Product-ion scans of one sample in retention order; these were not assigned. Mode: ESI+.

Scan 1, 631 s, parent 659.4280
57.071 3
74.097 19
81.070 2
89.060 3
95.086 3
191.179 3
321.182 14
322.185 3
325.214 30
326.217 7
339.193 7
343.224 100
344.228 24
345.232 3

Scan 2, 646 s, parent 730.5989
57.071 15
69.071 2
71.086 3
74.097 100
75.100 6
81.071 4
89.060 2
95.086 4
107.086 2
109.101 3
121.102 2
123.117 4
135.117 2
163.112 3
191.179 6
199.169 8
223.134 3
253.194 4
271.206 2
303.334 2
331.227 5

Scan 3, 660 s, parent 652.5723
57.071 14
59.050 2
71.086 4
74.097 100
75.100 5
85.102 3
89.060 2

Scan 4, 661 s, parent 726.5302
57.071 17
71.086 4
74.097 100
75.100 5
81.070 3
83.086 2
85.102 3
95.086 4
107.086 2
109.102 3
111.044 3
119.086 26
120.089 3
129.055 2
135.080 4
239.237 4
385.294 2

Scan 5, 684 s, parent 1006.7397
71.086 14
87.045 4
89.060 6
95.086 3
121.065 4
133.086 3
147.081 3
149.096 2
233.190 6
255.232 100
256.235 17
277.216 4

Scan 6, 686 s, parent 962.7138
71.086 15
74.097 2
87.045 4
89.060 5
95.086 3
121.065 4
133.086 2
147.080 3
233.190 6
255.232 100
256.235 18
277.216 4

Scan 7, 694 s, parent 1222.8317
86.097 2
91.058 4
93.070 2
95.086 3
100.113 10
107.086 2
121.101 2
135.866 4
135.977 4
167.055 3
225.044 2
267.121 2
281.248 3
285.009 6
286.012 2
299.062 6
300.062 2
355.071 4
356.071 2
357.152 4
359.029 4
360.029 2
361.028 2
417.173 70
418.176 12
419.180 2
654.343 3
736.425 2
804.484 3
806.666 3
828.647 3
829.653 2
940.610 6
941.612 3
1192.824 3
1222.832 100

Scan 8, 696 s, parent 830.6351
69.071 2
71.086 13
74.097 12
81.071 3
85.102 2
87.045 3
89.060 4
95.086 3
121.065 4
147.081 3
165.091 2
233.190 4
255.232 100
256.235 19
277.216 4

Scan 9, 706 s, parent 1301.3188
93.070 4
95.086 6
100.113 3
105.070 3
107.086 3
109.065 3
109.101 4
119.086 4
121.102 4
129.055 2
133.101 3
135.117 3
145.101 4
147.117 3
149.096 2
157.102 2
159.118 3
161.132 2
165.091 2
167.056 2
171.117 2
173.132 3
191.180 3
285.010 3
286.007 3
287.008 4
299.062 2
301.060 3
303.335 4
357.070 3
358.071 2
359.027 2
359.071 2
360.029 3
361.026 3
1301.318 100

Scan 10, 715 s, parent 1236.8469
253.105 2
267.120 3
357.151 6
413.178 2
431.188 77
432.192 15
433.194 2
542.255 2
668.361 3
750.441 2
806.662 2
818.504 3
828.646 2
886.563 3
954.629 6
955.632 4
992.713 2
1206.833 2
1207.844 2
1236.847 100

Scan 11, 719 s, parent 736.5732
57.071 3
74.097 15
81.070 2
95.086 3
100.112 3
109.101 2
137.046 100
138.050 6
340.282 9
483.293 3
736.582 7

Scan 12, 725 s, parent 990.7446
69.071 2
71.086 15
74.097 5
81.070 2
83.086 3
85.102 2
87.045 4
89.060 6
95.086 3
109.101 2
121.065 5
133.086 3
135.081 3
147.080 3
149.096 3
163.112 2
233.190 7
269.248 2
277.216 5
283.263 100
284.266 22

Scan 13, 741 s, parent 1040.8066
74.097 3
81.070 1
90.977 1
95.086 1
100.112 1
115.864 1
191.179 1
217.105 2
221.163 1
226.951 2
260.189 1
282.179 2
381.246 2
391.231 3
435.258 1
508.347 10
509.350 2
518.332 1
527.457 2
573.466 1
586.495 1
621.430 3
622.436 1
654.556 1
681.571 1
682.563 1
699.576 1
753.622 18
754.625 9
755.628 2
780.636 1
781.630 1
824.660 6
825.663 3
826.672 1
1040.808 100

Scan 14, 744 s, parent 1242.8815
99.044 3
101.071 2
103.055 3
120.081 100
121.084 8
186.091 2
203.118 2
205.134 7
221.128 27
222.132 3
223.144 25
224.147 3
231.113 10
249.123 12
306.181 14
307.184 2
324.192 8
470.434 2
498.430 9
499.434 3
581.468 13
582.471 5
599.477 8
600.480 3
700.542 3
728.536 2
803.604 6
804.608 3

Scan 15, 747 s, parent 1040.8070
74.097 3
81.070 1
95.086 1
100.113 2
115.864 1
121.101 1
158.964 1
191.180 1
217.095 1
226.951 2
260.187 1
282.178 2
350.202 1
381.247 2
391.231 4
435.254 1
508.347 10
509.350 3
518.331 1
527.455 1
573.463 1
586.486 1
621.431 3
622.428 1
654.549 1
681.559 1
682.555 1
753.622 17
754.625 9
755.633 2
780.621 1
781.620 1
824.661 6
825.663 4
826.655 1
1040.808 100

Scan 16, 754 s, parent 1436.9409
100.112 40
159.877 17
216.839 27
371.159 11
491.305 12
514.436 11
600.507 48
601.510 45
612.266 11
713.595 28
714.593 32
718.342 16
719.349 14
773.632 12
831.423 16
832.432 16
874.677 16
875.672 23
954.495 14
955.503 15
973.743 39
974.748 85
975.752 25
1060.774 27
1061.779 61
1062.772 21
1236.843 19
1248.854 20
1265.858 17
1266.854 100
1267.852 31
1407.941 42
1408.937 25
1419.930 34
1420.942 15
1436.943 94

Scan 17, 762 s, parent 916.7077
69.070 3
71.086 15
74.097 6
81.070 2
83.086 2
85.102 8
87.045 3
89.060 4
95.086 3
100.112 2
121.065 4
147.080 2
247.205 5
283.263 100
284.267 21
291.231 4
297.279 5

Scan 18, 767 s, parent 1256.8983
99.044 3
101.071 2
103.055 3
120.081 100
121.084 8
186.091 2
203.118 2
205.134 6
221.128 25
222.132 3
223.144 21
224.147 3
231.113 9
249.123 12
306.181 11
324.192 7
484.451 2
512.446 7
513.449 3
595.483 9
596.486 4
613.494 5
614.497 2
714.557 3
817.619 4
818.623 2

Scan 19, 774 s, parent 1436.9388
159.877 2
357.142 3
420.344 2
528.449 2
529.440 2
578.329 2
598.245 2
614.522 10
615.526 4
659.540 2
704.326 4
727.605 6
728.611 2
773.616 2
786.650 2
817.408 3
888.692 3
889.697 2
940.482 3
987.760 13
988.762 9
989.772 2
1074.790 9
1075.795 5
1076.796 2
1249.861 3
1250.857 2
1261.848 2
1279.866 11
1280.866 9
1281.869 3
1406.936 4
1407.934 3
1418.927 3
1419.923 2
1436.939 100

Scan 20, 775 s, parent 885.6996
69.071 2
71.086 6
74.097 26
81.070 3
85.102 3
93.070 2
95.086 4
109.102 2
213.110 2
215.090 2
283.262 8
303.322 4
425.323 11
426.329 4
483.365 100
484.369 32
485.372 5
638.595 3
885.701 66

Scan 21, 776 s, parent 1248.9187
90.977 4
93.070 3
95.086 4
100.112 26
107.086 3
109.101 3
122.082 2
135.116 2
138.875 8
138.987 4
158.965 4
191.180 4
226.952 8
264.168 2
362.926 2
363.240 2
373.221 4
490.337 15
491.341 8
562.466 3
603.431 2
604.429 3
660.568 7
741.625 20
742.625 36
743.633 8
769.636 3
812.661 8
813.658 16
814.665 4
823.462 3
1010.794 29
1011.799 100
1012.802 42
1013.806 7
1248.909 4

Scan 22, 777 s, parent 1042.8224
100.112 2
115.864 4
115.875 2
115.976 3
115.986 1
116.087 1
226.952 1
282.179 2
306.215 1
336.189 2
395.263 3
405.247 5
406.250 1
421.243 1
450.268 1
463.287 1
515.455 3
516.456 1
522.363 9
523.366 3
532.348 1
561.460 2
574.491 3
575.494 1
635.447 3
636.450 1
669.565 3
670.567 1
687.581 1
755.638 14
756.641 7
757.648 1
826.675 6
827.678 3
828.686 1
1042.823 100

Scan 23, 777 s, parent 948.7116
74.096 4
100.111 13
416.349 2
434.361 28
435.364 8
542.465 4
543.450 18
544.454 7
561.460 5
628.539 18
629.542 7
674.545 30
675.547 13
676.549 3
741.623 5
742.628 2
787.628 100
788.632 51
789.634 12
948.713 22

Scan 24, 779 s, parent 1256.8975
101.071 2
103.055 3
120.081 100
121.084 8
203.119 2
205.134 6
221.128 25
222.132 3
223.144 21
224.147 2
231.113 9
249.123 12
306.181 12
324.191 7
484.453 2
512.446 7
513.448 3
595.483 9
596.485 4
613.493 6
614.497 3
714.557 3
742.557 2
817.620 4
818.622 3
1256.896 3

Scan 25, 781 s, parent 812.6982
57.071 37
59.050 16
69.071 4
71.086 23
72.089 2
74.097 100
75.100 4
81.071 4
83.086 3
85.102 16
89.060 4
95.086 4
97.102 3
99.117 2
117.091 3
121.101 2

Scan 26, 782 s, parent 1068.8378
91.057 1
100.112 1
118.867 4
285.009 2
299.061 2
303.328 2
310.209 3
355.069 2
359.027 1
375.235 2
389.252 2
409.279 3
419.262 5
463.289 1
474.302 2
527.452 2
536.379 10
537.382 3
559.356 1
573.457 2
649.461 4
650.460 1
753.622 18
754.625 10
755.633 2
824.660 7
825.662 3
854.587 1
863.628 2
907.653 2
953.652 2
954.661 1
992.709 3
993.712 2
1036.688 1
1068.847 100

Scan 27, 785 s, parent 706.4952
55.028 3
57.071 23
251.047 2
327.078 25
328.081 4
383.140 48
384.144 11
439.203 64
440.206 18
441.209 2
495.266 100
496.269 32
497.273 5
551.328 57
552.332 24
553.336 4
607.391 34
608.394 15
609.397 3
663.454 8
664.460 3

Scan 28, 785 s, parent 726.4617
57.071 4
74.097 20
685.436 100
686.439 55
687.443 14
726.455 2

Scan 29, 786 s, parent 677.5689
55.028 4
57.071 21
59.050 2
71.086 4
74.097 2
89.060 3
137.046 2
152.057 13
327.078 21
383.140 40
439.203 63
495.266 100
551.328 54
607.391 31
663.454 6
677.571 20

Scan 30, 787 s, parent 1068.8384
74.097 11
100.113 15
118.867 21
285.010 11
355.069 14
359.029 11
375.237 25
389.253 18
409.277 16
419.262 26
474.305 18
525.429 12
536.378 48
537.380 17
559.359 20
649.462 15
697.484 12
753.622 100
754.626 50
764.564 17
808.590 15
810.566 12
824.659 31
825.661 17
854.595 10
863.633 18
864.635 12
907.659 22
908.666 13
909.648 12
948.694 15
953.665 20
954.676 14
992.717 28
993.715 24
1036.709 11

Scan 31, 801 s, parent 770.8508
57.071 22
58.074 3
59.050 10
60.045 6
67.055 3
69.070 4
71.086 15
72.089 2
74.097 35
81.070 5
83.086 5
85.102 10
85.954 5
86.105 2
89.060 4
90.977 60
95.086 4
97.101 4
109.101 4
117.091 2
158.964 56
217.079 9
226.931 2
226.951 100
227.955 4
264.269 2
282.279 4
294.940 4
303.328 2
362.926 12
680.615 4

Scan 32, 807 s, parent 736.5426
57.071 17
70.066 2
74.097 100
75.100 4
115.087 8
345.161 3
383.140 3
439.202 5
495.265 12
496.269 4
551.328 18
552.332 9
607.391 10
608.395 5
663.453 8
664.455 5

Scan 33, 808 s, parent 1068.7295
100.112 4
118.855 3
285.009 3
304.200 4
350.204 3
355.069 4
375.236 8
389.252 8
421.241 5
460.289 4
474.305 7
559.357 6
697.490 3
741.516 3
764.566 6
765.572 3
778.583 4
808.587 4
854.599 3
863.635 5
864.635 3
907.658 6
908.663 4
909.648 3
921.676 4
948.689 5
949.687 4
953.663 6
954.667 4
967.678 3
992.713 9
993.715 6
1006.720 3
1024.708 5
1025.708 4
1068.721 100

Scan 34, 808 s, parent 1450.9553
161.212 5
357.142 4
491.299 2
542.466 2
543.455 2
578.331 2
598.249 2
628.538 11
629.542 4
660.338 2
673.560 2
704.327 4
741.622 7
742.626 3
787.627 2
817.410 4
902.706 4
903.710 2
940.477 3
1001.775 14
1002.779 8
1003.780 3
1088.807 9
1089.809 6
1090.812 2
1263.868 3
1264.870 2
1275.872 2
1293.882 11
1294.882 8
1295.885 3
1420.942 4
1421.949 4
1432.941 3
1433.949 2
1450.955 100

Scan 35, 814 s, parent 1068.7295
90.977 62
91.058 74
100.112 44
226.951 59
285.009 67
299.062 65
304.199 37
355.069 91
359.028 77
375.236 80
389.254 54
421.241 56
474.302 62
522.365 73
559.360 55
764.558 36
778.583 44
781.656 100
782.661 47
822.597 36
852.687 36
863.639 43
877.652 43
907.652 40
921.672 54
953.667 42
962.691 39
967.684 60
968.674 38
992.714 75
993.712 46
1006.717 52
1007.718 43
1024.695 60
1025.714 51
1050.708 36

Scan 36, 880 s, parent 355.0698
73.047 83
74.047 5
74.051 3
91.058 100
93.055 4
97.885 3
112.119 3
251.847 3
268.978 6
269.980 4
285.010 45
286.010 13
287.007 12
342.996 3
355.069 9

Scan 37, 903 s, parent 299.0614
73.047 13
91.058 6
133.101 10
171.902 5
172.998 5
187.112 14
211.148 6
241.196 6
245.054 4
253.197 6
268.997 12
281.049 7
283.029 17
285.029 35
286.028 13
289.196 5
299.061 100

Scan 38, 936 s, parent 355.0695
57.030 2
61.011 3
73.047 87
74.047 5
74.051 3
75.044 4
91.058 100
92.057 5
93.055 5
115.893 3
130.947 2
224.257 3
267.002 3
268.978 7
285.009 52
286.009 18
287.006 11
297.790 3
355.070 14

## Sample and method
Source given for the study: environmental samples
Mass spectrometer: Q Exactive HF
Preparation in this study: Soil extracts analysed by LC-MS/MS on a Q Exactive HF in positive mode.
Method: positive mode LC-MS/MS, Q Exactive HF
Material: forest soil
Setting: forest
Study: Tuebingen Forest Soil Meta-Metabolome
